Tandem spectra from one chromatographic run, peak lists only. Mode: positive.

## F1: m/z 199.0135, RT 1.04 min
```text
100.087  0.40
101.986  0.21
105.099  0.24
107.023  0.18
116.964  0.28
117.002  0.22
120.987  0.60
122.985  0.29
127.984  0.41
128.985  0.17
134.979  0.51
137.007  0.35
138.994  0.31
140.998  0.26
141.986  0.29
150.994  0.59
152.993  0.28
157.007  1.00
157.048  0.15
158.029  0.22
159.013  0.66
175.021  0.23
175.044  0.20
```

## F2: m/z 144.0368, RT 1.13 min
```text
56.965  0.38
97.986  1.00
100.957  0.35
104.036  0.38
115.085  0.59
116.966  0.79
117.088  0.47
```

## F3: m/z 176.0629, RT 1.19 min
```text
96.970  0.36
100.981  0.28
101.982  0.29
105.109  0.13
111.842  0.40
114.124  0.38
116.966  0.37
117.007  0.34
117.028  0.13
119.000  0.24
120.923  0.60
120.988  0.34
121.973  0.35
122.982  0.64
128.141  0.29
130.143  0.36
138.990  1.00
139.061  0.32
139.992  0.24
140.998  0.78
141.105  0.22
141.991  0.25
149.812  0.20
157.004  0.70
159.017  0.74
160.963  0.32
167.004  0.27
```

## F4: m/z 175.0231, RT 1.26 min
```text
74.011  0.17
87.966  0.23
88.979  0.27
92.943  0.18
105.099  0.41
107.028  0.17
117.076  0.18
120.997  0.21
121.989  0.20
122.979  0.27
125.011  0.28
126.025  0.20
128.137  0.15
130.112  0.18
131.078  0.16
135.016  0.21
138.990  1.00
139.011  0.18
139.995  0.20
140.994  0.28
142.058  0.20
143.018  0.22
145.992  0.28
150.991  0.17
157.009  0.75
159.002  0.17
159.019  0.19
171.012  0.17
```

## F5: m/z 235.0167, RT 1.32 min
```text
59.046  0.48
101.017  0.47
119.953  0.33
125.022  0.57
129.056  0.41
131.021  0.46
132.037  0.33
136.963  0.49
138.969  0.46
151.005  0.40
152.991  0.50
175.028  0.50
182.020  0.46
182.964  0.29
183.036  0.43
183.999  0.43
185.021  0.49
186.122  0.36
195.013  0.40
198.988  1.00
200.987  0.36
205.785  0.39
210.024  0.24
212.985  0.33
213.024  0.26
215.096  0.30
216.995  0.23
235.015  0.83
```

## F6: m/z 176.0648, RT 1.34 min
```text
99.098  0.35
100.981  0.39
101.978  0.25
107.022  0.29
117.012  0.71
120.986  0.69
121.057  0.08
124.042  0.34
128.051  0.34
128.142  0.35
132.035  0.22
133.968  0.44
134.983  0.38
138.969  0.71
138.990  0.73
139.987  0.33
140.998  0.36
141.068  0.26
142.020  0.25
148.063  0.31
151.980  0.36
152.996  0.32
157.009  1.00
158.004  0.89
159.027  0.41
159.172  0.30
169.019  0.29
174.160  0.68
```

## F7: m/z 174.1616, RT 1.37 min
```text
116.970  0.20
117.008  0.22
121.974  0.20
131.028  0.25
136.970  0.18
138.990  1.00
140.999  0.41
148.989  0.27
152.993  0.15
157.006  0.58
157.062  0.19
174.158  0.43
```

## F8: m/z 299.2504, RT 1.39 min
```text
46.031  0.04
136.100  1.00
140.959  0.28
152.941  0.09
153.198  0.09
155.043  0.33
155.982  0.49
160.080  0.26
160.955  0.33
165.019  0.32
174.947  0.24
186.995  0.41
194.985  0.27
211.014  0.31
212.976  0.34
223.979  0.26
233.117  0.29
255.007  0.11
261.980  0.10
```

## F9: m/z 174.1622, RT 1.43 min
```text
89.979  0.22
100.983  0.18
107.021  0.22
117.965  0.21
118.961  0.36
119.953  0.18
120.984  0.14
122.987  0.15
128.992  0.19
134.981  0.13
138.991  1.00
141.002  0.24
142.927  0.12
144.084  0.18
148.992  0.21
153.992  0.22
157.007  0.70
158.002  0.14
159.007  0.19
169.014  0.20
174.161  0.27
```

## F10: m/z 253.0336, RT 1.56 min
```text
133.945  0.13
134.981  0.13
137.112  0.21
139.000  0.18
143.134  0.02
167.970  0.17
168.975  0.17
171.012  0.09
175.039  0.17
180.972  0.11
183.026  0.18
183.958  0.17
185.935  0.15
188.935  0.23
198.984  1.00
200.987  0.30
201.007  0.30
216.998  0.22
217.024  0.13
220.977  0.19
235.004  0.22
236.033  0.23
237.016  0.24
253.033  0.20
```

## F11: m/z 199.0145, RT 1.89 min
```text
101.984  0.35
116.965  0.39
118.972  0.45
120.989  0.45
135.020  0.30
137.021  0.20
138.993  0.68
139.056  0.18
140.938  0.20
140.985  0.34
144.967  0.33
148.009  0.30
157.007  1.00
158.002  0.09
159.006  0.30
161.008  0.30
164.934  0.22
167.011  0.38
169.014  0.36
171.009  0.44
175.019  0.66
177.019  0.38
186.992  0.28
194.030  0.20
```

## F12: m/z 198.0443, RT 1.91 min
```text
102.985  0.27
117.007  0.23
120.985  0.51
122.939  0.19
123.159  0.20
134.984  0.21
135.041  0.22
138.989  1.00
139.993  0.29
140.997  0.15
142.022  0.20
148.987  0.17
149.172  0.21
150.002  0.18
151.067  0.16
151.108  0.08
152.133  0.12
155.036  0.10
157.005  0.88
157.022  0.26
158.009  0.16
161.137  0.14
175.020  0.79
194.983  0.21
```

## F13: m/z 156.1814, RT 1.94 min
```text
74.907  0.45
91.011  0.18
91.081  0.58
97.983  0.85
106.993  1.00
107.996  0.38
115.043  0.33
121.956  0.31
125.009  0.96
134.017  0.63
134.981  0.69
135.009  0.58
143.025  0.55
```

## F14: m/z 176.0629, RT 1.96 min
```text
64.947  0.41
102.973  0.43
107.015  0.43
117.010  0.97
117.116  0.14
120.993  0.52
122.980  0.42
125.009  0.48
127.006  0.37
137.015  0.37
138.990  1.00
139.987  0.50
140.990  0.50
141.009  0.59
157.004  0.65
158.012  0.36
159.017  0.77
174.163  0.33
```

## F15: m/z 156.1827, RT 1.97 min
```text
89.009  0.48
97.983  0.43
106.991  0.79
113.091  0.41
115.999  1.00
120.969  0.23
127.008  0.56
```

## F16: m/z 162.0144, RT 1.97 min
```text
57.900  0.35
97.985  0.43
100.103  0.33
101.977  0.34
103.082  0.47
103.100  0.49
115.973  0.48
117.099  0.33
118.101  0.45
119.015  0.14
128.096  0.51
135.085  0.40
138.995  0.35
143.117  0.52
143.189  0.07
144.121  1.00
145.096  0.37
145.128  0.63
146.124  0.45
146.143  0.07
152.997  0.16
160.136  0.54
```

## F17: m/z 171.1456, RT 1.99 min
```text
116.964  1.00
116.981  0.37
122.162  0.05
123.994  0.38
134.975  0.84
136.937  0.20
137.012  0.34
143.022  0.10
155.031  0.22
```

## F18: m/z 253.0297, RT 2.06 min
```text
85.120  0.46
115.997  0.40
119.118  0.46
140.081  0.43
151.971  0.42
153.146  0.38
154.979  0.44
170.970  0.36
176.974  0.55
177.149  0.36
182.988  0.57
183.961  0.34
184.050  0.52
194.960  0.44
195.147  0.42
195.974  0.48
198.987  0.82
199.975  0.46
207.006  0.52
213.988  0.34
217.007  0.64
217.984  0.43
219.002  0.39
221.161  0.45
230.995  0.45
235.014  1.00
236.007  0.40
253.027  0.59
```

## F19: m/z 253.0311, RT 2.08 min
```text
115.995  0.44
135.117  0.50
136.103  0.53
137.131  0.15
139.004  0.28
139.124  0.34
147.004  0.49
150.954  0.24
151.010  0.40
155.967  0.25
159.057  0.26
160.953  0.31
165.034  0.32
167.959  0.20
178.977  0.34
182.972  0.33
186.992  0.50
191.995  0.59
198.983  1.00
200.979  0.58
208.047  0.41
212.074  0.31
215.996  0.28
216.936  0.38
217.002  0.99
217.983  0.38
235.013  0.99
237.020  0.40
```

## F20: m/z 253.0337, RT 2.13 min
```text
123.111  0.26
134.976  0.19
139.007  0.26
139.115  0.29
153.126  0.29
163.010  0.16
183.964  0.29
191.990  0.22
192.105  0.22
193.155  0.22
195.965  0.19
198.985  0.83
199.982  0.24
203.016  0.29
205.100  0.26
208.960  0.20
210.988  0.30
213.023  0.22
214.974  0.48
217.004  1.00
217.999  0.30
218.031  0.20
220.158  0.18
232.981  0.22
233.999  0.24
235.013  0.18
236.012  0.33
247.160  0.31
```

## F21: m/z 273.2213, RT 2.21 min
```text
97.124  0.38
105.019  0.41
113.999  0.52
117.013  0.50
121.089  0.34
133.137  0.26
134.981  0.60
158.964  0.38
162.992  0.45
164.970  0.30
186.973  0.35
198.983  0.43
201.004  1.00
205.160  0.46
215.160  0.28
216.992  0.22
218.002  0.34
223.077  0.26
226.980  0.30
230.136  0.35
235.024  0.43
246.009  0.21
248.925  0.27
252.961  0.42
```

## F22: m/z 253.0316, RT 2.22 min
```text
92.970  0.05
110.022  0.14
112.983  0.14
135.090  0.18
160.017  0.12
177.956  0.14
180.978  0.18
186.970  0.14
193.956  0.14
195.965  0.17
198.982  0.33
198.989  0.36
199.973  0.15
200.001  0.13
200.996  0.17
203.004  0.12
208.995  0.11
216.997  0.30
217.021  0.21
218.002  0.18
219.170  0.08
223.074  0.10
235.015  1.00
235.919  0.03
236.010  0.35
237.011  0.14
253.030  0.08
```

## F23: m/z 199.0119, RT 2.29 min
```text
97.089  0.29
120.971  0.30
120.993  0.26
121.100  0.30
122.013  0.27
128.995  0.30
132.005  0.28
134.979  0.57
138.993  0.33
139.989  0.26
140.984  0.24
146.980  0.23
152.996  0.34
154.097  0.04
157.005  1.00
158.009  0.30
159.009  0.28
160.940  0.32
162.028  0.22
168.977  0.12
175.024  0.83
176.022  0.23
177.011  0.27
177.033  0.16
195.033  0.14
```

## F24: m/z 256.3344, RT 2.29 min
```text
112.107  0.27
119.124  0.57
128.058  0.06
156.136  0.43
157.050  0.38
183.961  0.28
193.967  0.33
198.986  0.28
200.989  1.00
218.999  0.49
231.909  0.05
236.010  0.24
239.996  0.12
252.907  0.10
```

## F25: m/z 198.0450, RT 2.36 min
```text
45.064  0.30
96.963  0.33
105.099  0.24
105.976  0.37
107.019  1.00
111.978  0.34
113.036  0.35
113.971  0.32
117.007  0.71
117.965  0.28
118.157  0.33
134.979  0.31
139.002  0.95
139.986  0.34
140.992  0.44
142.138  0.31
151.000  0.28
154.991  0.38
157.007  0.36
157.085  0.21
158.007  0.34
159.012  0.28
162.997  0.39
175.020  0.68
177.030  0.42
194.039  0.43
195.044  0.25
196.071  0.47
```

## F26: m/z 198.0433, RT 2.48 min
```text
72.980  0.32
97.087  0.27
100.959  0.04
100.995  0.22
102.981  0.23
116.958  0.25
117.007  0.22
120.987  0.27
122.978  0.24
128.997  0.23
133.032  0.12
137.012  0.21
138.989  0.89
140.986  0.23
147.011  0.23
157.004  0.62
157.023  0.21
159.122  0.15
163.954  0.11
175.022  1.00
176.022  0.21
177.025  0.28
190.028  0.15
```

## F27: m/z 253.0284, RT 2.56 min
```text
115.997  0.27
141.020  0.30
150.038  0.22
155.967  0.29
165.948  0.31
166.957  0.21
175.002  0.34
176.988  0.21
182.956  0.28
183.969  0.28
189.011  0.27
191.075  0.26
196.930  0.28
198.066  0.28
198.916  0.25
198.984  1.00
199.019  0.30
201.925  0.22
206.994  0.28
208.993  0.32
212.977  0.20
215.014  0.26
216.996  0.57
218.996  0.23
221.131  0.25
232.996  0.24
235.012  0.46
236.004  0.30
```

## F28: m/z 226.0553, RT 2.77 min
```text
101.978  0.42
114.991  0.30
116.959  0.33
117.001  0.60
119.115  0.43
120.992  1.00
122.128  0.39
123.007  0.31
127.001  0.39
128.992  0.31
135.117  0.35
138.999  0.80
147.004  0.34
148.977  0.30
149.006  0.40
151.084  0.30
157.003  0.42
157.020  0.38
158.022  0.38
160.945  0.30
167.006  0.37
174.999  0.37
175.037  0.39
176.948  0.47
185.016  0.78
188.003  0.51
197.996  0.40
201.001  0.34
```

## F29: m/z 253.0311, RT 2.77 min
```text
134.016  0.42
151.951  0.04
153.057  0.38
155.967  0.26
160.012  0.34
165.026  0.31
170.011  0.30
198.987  0.66
199.981  0.42
200.982  0.38
202.953  0.33
214.973  0.39
216.058  0.36
216.995  0.94
217.100  0.34
220.012  0.47
225.005  0.40
232.962  0.37
232.999  0.31
233.029  0.27
235.014  1.00
236.016  0.31
236.895  0.17
237.018  0.20
242.984  0.39
250.995  0.39
251.201  0.39
```

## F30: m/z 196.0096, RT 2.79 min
```text
87.968  0.25
97.020  0.28
97.962  0.32
115.999  0.23
116.967  0.31
120.986  1.00
121.985  0.24
123.080  0.30
123.100  0.32
134.976  0.61
135.083  0.20
135.966  0.27
138.989  0.76
139.989  0.11
147.013  0.26
152.996  0.24
157.002  0.88
175.021  0.38
177.027  0.31
180.966  0.22
193.031  0.33
```

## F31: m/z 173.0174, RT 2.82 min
```text
97.989  0.44
99.020  0.15
107.026  0.37
110.974  0.42
116.001  0.34
120.979  0.80
122.051  0.31
127.096  0.48
132.044  0.31
132.944  0.24
134.975  0.37
135.961  0.30
138.165  0.37
138.989  0.41
139.989  0.34
141.110  0.30
157.006  1.00
157.997  0.18
171.007  0.27
```

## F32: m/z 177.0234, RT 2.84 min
```text
88.977  0.34
97.985  0.41
98.025  0.27
116.964  0.35
120.112  0.30
120.971  0.37
122.967  0.46
125.002  0.37
135.961  0.33
137.010  0.37
138.987  0.62
139.973  0.35
139.989  0.30
141.007  0.30
157.006  1.00
158.003  0.31
158.997  0.24
159.022  0.37
160.008  0.27
168.959  0.33
175.028  0.43
```

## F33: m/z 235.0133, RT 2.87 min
```text
104.988  0.31
107.120  0.32
116.976  0.38
120.986  0.53
122.998  0.28
151.008  0.36
157.013  0.34
160.955  0.42
167.954  0.26
168.959  0.22
175.033  0.41
178.947  0.30
185.024  0.09
193.961  0.43
194.999  0.30
196.992  0.38
198.983  1.00
199.987  0.68
200.990  0.26
208.981  0.31
213.988  0.36
217.000  0.28
235.011  0.68
```

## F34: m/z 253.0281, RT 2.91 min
```text
120.982  0.37
140.100  0.40
157.023  0.32
166.976  0.18
167.006  0.44
175.028  0.29
176.996  0.04
177.051  0.42
198.984  1.00
199.984  0.28
200.970  0.42
200.993  0.33
201.979  0.26
208.977  0.24
216.989  0.39
217.999  0.25
218.946  0.27
235.011  0.32
235.016  0.24
```

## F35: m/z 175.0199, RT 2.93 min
```text
88.974  0.19
97.979  0.05
100.137  0.06
104.972  0.19
111.987  0.22
114.959  0.13
116.966  0.17
118.957  0.19
120.985  0.18
122.981  0.20
124.975  0.08
125.093  0.15
127.006  0.29
127.024  0.13
128.137  0.17
134.009  0.19
134.159  0.20
135.034  0.12
138.988  0.73
140.988  0.33
148.989  0.18
155.031  0.14
157.005  1.00
158.029  0.06
159.014  0.32
175.021  0.85
```

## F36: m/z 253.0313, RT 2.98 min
```text
91.083  0.46
122.943  0.19
123.113  0.49
134.974  0.29
135.875  0.06
140.095  0.44
156.955  0.34
157.018  0.32
167.091  0.19
176.945  0.48
183.047  0.35
193.958  0.30
194.963  0.41
198.982  1.00
199.006  0.37
200.976  0.19
201.979  0.39
210.234  0.33
217.001  0.81
219.005  0.44
224.984  0.41
235.020  0.63
235.243  0.10
236.009  0.34
251.017  0.34
```

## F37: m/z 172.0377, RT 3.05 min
```text
90.929  0.36
96.108  0.28
99.991  0.17
116.001  0.36
116.085  0.47
116.962  0.95
119.923  0.32
120.971  0.42
127.975  0.46
133.043  0.28
134.979  0.75
138.987  1.00
139.008  0.42
139.824  0.04
148.982  0.14
152.996  0.21
157.020  0.42
```

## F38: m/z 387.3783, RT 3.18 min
```text
155.147  0.37
173.053  0.38
178.169  0.44
193.997  0.30
205.185  1.00
252.964  0.31
277.006  0.48
279.696  0.09
285.074  0.31
309.940  0.38
310.918  0.44
317.083  0.21
318.922  0.28
320.966  0.11
325.345  0.25
327.719  0.24
349.086  0.19
354.976  0.37
```

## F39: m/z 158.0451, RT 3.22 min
```text
83.874  0.58
89.973  0.43
97.986  0.44
101.986  0.45
106.986  0.51
107.017  0.32
112.122  0.41
115.999  0.52
117.007  0.83
125.007  1.00
125.066  0.15
129.830  0.11
134.015  0.73
134.099  0.22
134.986  0.51
135.018  0.53
135.977  0.34
143.020  0.52
145.137  0.50
147.006  0.51
152.994  0.36
```

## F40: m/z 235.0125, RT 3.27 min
```text
134.044  0.03
136.961  0.25
141.016  0.24
149.135  0.21
150.043  0.18
154.007  0.09
157.018  0.20
157.944  0.20
160.955  0.20
162.954  0.18
165.989  0.09
168.969  0.10
182.125  0.10
182.958  0.23
192.001  0.23
197.993  0.22
198.982  1.00
200.982  0.25
212.979  0.22
217.002  0.28
217.987  0.15
218.990  0.23
235.015  0.21
```

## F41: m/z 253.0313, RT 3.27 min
```text
105.097  0.23
116.957  0.28
121.052  0.31
138.997  0.28
148.021  0.03
159.074  0.46
165.943  0.18
166.112  0.28
179.014  0.22
182.807  0.39
183.023  0.31
195.010  0.30
198.985  0.51
199.980  0.24
200.917  0.30
200.981  0.23
202.973  0.20
208.980  0.23
217.007  0.68
218.990  0.35
229.280  0.04
234.993  0.15
235.016  1.00
236.019  0.09
237.011  0.34
253.030  0.26
```

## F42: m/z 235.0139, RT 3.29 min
```text
98.015  0.19
120.989  0.53
131.037  0.37
131.989  0.37
134.979  0.36
136.954  0.36
143.988  0.41
145.970  0.39
153.982  0.43
155.021  0.28
165.940  0.37
167.009  0.54
168.011  0.38
170.016  0.43
171.110  0.46
173.140  0.38
182.025  0.58
186.038  0.30
193.994  0.37
195.962  0.51
198.985  1.00
215.111  0.48
216.998  0.48
219.058  0.12
219.273  0.38
235.017  0.39
```

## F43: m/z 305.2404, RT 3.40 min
```text
113.021  0.27
133.045  0.47
154.096  0.20
156.123  0.33
157.013  0.38
160.080  0.38
163.005  0.31
167.001  0.32
173.143  0.30
192.149  0.38
194.075  0.35
209.931  0.18
213.139  0.36
215.178  0.22
218.958  0.30
219.149  0.34
227.940  0.26
232.974  0.36
239.180  0.35
245.080  0.31
245.962  0.22
251.993  0.16
256.283  0.30
256.962  0.46
263.138  0.15
263.977  0.23
275.904  0.36
305.237  1.00
```

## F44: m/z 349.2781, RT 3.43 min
```text
107.075  0.72
136.112  0.70
187.136  0.28
195.021  0.76
216.116  0.76
225.229  0.83
228.202  0.96
240.209  0.56
243.931  0.91
245.928  0.81
258.205  1.00
267.170  0.89
269.988  0.98
278.991  0.63
285.343  0.78
288.990  0.39
307.261  0.89
331.032  0.57
347.262  0.67
```

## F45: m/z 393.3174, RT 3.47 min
```text
136.961  0.18
151.076  0.28
155.165  0.24
160.085  0.28
164.959  0.22
168.117  0.21
168.900  0.17
214.113  0.14
219.049  0.32
232.215  0.21
236.968  0.18
261.938  0.19
279.962  0.19
282.944  0.18
284.131  0.14
289.193  0.20
297.937  0.23
309.250  0.25
314.957  0.14
334.984  0.23
337.331  0.19
343.272  0.18
349.272  0.16
355.978  0.22
362.243  0.25
369.002  0.19
372.986  0.14
393.315  1.00
```

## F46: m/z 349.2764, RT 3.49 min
```text
134.069  0.08
141.025  0.07
142.005  0.08
155.081  0.08
161.165  0.07
163.099  0.08
164.967  0.09
168.106  0.09
194.166  0.08
195.962  0.09
209.139  0.08
218.058  0.08
224.053  0.10
237.168  0.09
238.958  0.08
243.021  0.07
263.154  0.10
264.755  0.11
265.147  0.08
281.968  0.09
288.303  0.07
295.937  0.10
300.154  0.07
303.265  0.09
307.984  0.07
328.174  0.09
337.173  0.07
349.278  1.00
```

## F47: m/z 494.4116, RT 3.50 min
```text
115.115  0.53
174.053  0.44
187.166  0.41
205.185  0.57
212.198  0.24
215.163  0.35
227.178  0.37
262.144  0.30
265.179  0.43
268.211  1.00
269.217  0.41
273.977  0.36
284.104  0.34
308.312  0.38
309.281  0.28
313.017  0.32
316.931  0.36
345.980  0.32
347.990  0.47
352.931  0.34
361.925  0.54
377.103  0.51
396.974  0.29
407.216  0.31
432.960  0.36
453.942  0.35
475.971  0.34
494.407  0.32
```

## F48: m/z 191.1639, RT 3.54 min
```text
97.995  0.76
103.981  0.36
105.982  0.75
107.989  0.68
111.074  0.57
115.094  0.55
122.088  0.23
122.130  0.57
126.159  0.51
130.989  0.43
131.099  0.09
133.027  0.19
134.982  0.71
135.087  0.63
136.947  0.31
140.178  1.00
150.131  0.45
151.133  0.53
164.048  0.56
177.088  0.57
179.056  0.60
181.128  0.79
183.236  0.48
189.189  0.56
```

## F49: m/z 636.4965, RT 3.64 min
```text
66.887  0.20
85.049  0.23
138.090  0.32
166.128  0.28
210.950  0.26
248.225  0.25
293.191  0.19
311.252  0.28
341.279  0.39
362.326  0.23
366.243  0.26
382.674  0.24
437.249  0.21
446.971  0.21
456.324  0.27
472.915  0.38
499.915  0.24
516.264  0.22
522.938  0.31
528.643  0.32
536.674  0.21
564.882  0.37
574.421  0.21
579.964  0.26
590.166  0.24
590.959  0.20
634.267  0.23
636.501  1.00
```

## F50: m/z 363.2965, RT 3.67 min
```text
100.103  0.47
130.871  0.45
161.137  0.55
163.122  0.35
164.115  0.43
181.116  0.54
183.039  0.40
183.206  0.35
184.196  0.38
185.097  0.32
193.139  0.57
205.190  0.54
215.017  0.48
217.133  0.49
234.978  0.50
240.169  0.49
245.229  0.35
267.163  0.39
267.186  0.37
282.038  0.48
291.020  0.68
302.995  0.37
331.101  0.34
340.985  0.53
346.176  0.42
346.951  0.43
361.334  0.33
363.296  1.00
```

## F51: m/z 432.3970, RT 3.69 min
```text
95.087  0.37
109.097  0.36
110.099  0.37
122.084  0.55
131.105  0.46
133.123  1.00
177.161  0.98
187.158  0.60
188.115  0.45
196.939  0.36
203.106  0.40
205.185  0.38
215.070  0.40
225.178  0.32
229.264  0.47
230.070  0.36
233.196  0.53
273.180  0.52
282.934  0.62
286.707  0.35
288.902  0.33
297.031  0.58
310.771  0.49
322.222  0.41
327.338  0.44
348.952  0.53
384.908  0.34
388.980  0.51
```

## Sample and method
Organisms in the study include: Acropora, Porites
MS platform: maXis
Sample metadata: extract: 70% methanol; setting: Vostok island; method: maXis qTOF positive mode; transect sample: B; material: coral or algae tissue disc
Study: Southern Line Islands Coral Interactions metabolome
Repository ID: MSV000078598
